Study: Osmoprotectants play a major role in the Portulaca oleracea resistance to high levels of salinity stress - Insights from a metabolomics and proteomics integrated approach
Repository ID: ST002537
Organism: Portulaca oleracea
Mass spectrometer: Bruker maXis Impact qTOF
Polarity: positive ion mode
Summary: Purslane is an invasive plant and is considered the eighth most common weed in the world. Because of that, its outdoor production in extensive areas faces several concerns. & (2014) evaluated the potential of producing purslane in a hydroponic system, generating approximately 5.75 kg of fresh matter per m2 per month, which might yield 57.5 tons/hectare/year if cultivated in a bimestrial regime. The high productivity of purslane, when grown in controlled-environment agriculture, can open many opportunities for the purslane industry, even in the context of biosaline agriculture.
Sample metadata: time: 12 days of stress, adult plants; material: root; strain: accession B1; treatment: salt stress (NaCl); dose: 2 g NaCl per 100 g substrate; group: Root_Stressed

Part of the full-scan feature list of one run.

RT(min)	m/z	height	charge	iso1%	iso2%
14.97	321.3	1.6e3	-	-	-
14.97	109.0	1.1e3	-	-	-
14.98	226.2	1.8e3	-	-	-
14.99	522.1	2.5e3	-	-	-
14.99	141.2	2.0e3	-	-	-
14.99	309.1	1.8e3	-	-	-
15.00	281.2	1.5e3	-	-	-
15.00	150.1	1.4e3	-	-	-
15.01	85.1	2.1e3	-	-	-
15.01	360.1	1.7e3	-	-	-
15.01	345.1	1.7e3	-	-	-
15.04	383.2	2.2e3	-	-	-
15.04	323.1	1.6e3	-	-	-
15.04	121.1	1.4e3	-	-	-
15.04	223.1	1.6e3	-	-	-
15.07	420.1	2.1e3	-	-	-
15.08	446.2	2.4e3	-	-	-
15.08	294.1	1.9e3	-	-	-
15.08	672.5	1.5e3	-	-	-
15.08	162.0	1.5e3	-	-	-
15.08	278.0	1.3e3	-	-	-
15.09	447.2	1.6e3	-	-	-
15.09	316.6	1.4e3	-	-	-
15.09	481.0	1.2e3	-	-	-
15.09	288.1	1.5e3	-	-	-
15.10	446.7	1.6e3	-	-	-
15.13	284.3	2.2e3	-	-	-
15.14	201.0	1.2e3	-	-	-
15.14	217.1	1.2e3	-	-	-
15.17	310.3	1.8e3	-	-	-
15.21	280.3	1.3e3	-	-	-
15.22	116.0	1.8e3	-	-	-
15.23	283.3	2.5e3	-	-	-
15.23	265.3	2.0e3	-	-	-
15.23	238.1	1.6e3	-	-	-
15.24	368.4	2.2e3	-	-	-
15.26	766.5	1.9e3	-	-	-
15.27	323.1	2.1e3	-	-	-
15.27	245.9	1.9e3	-	-	-
15.27	771.5	1.8e3	-	-	-
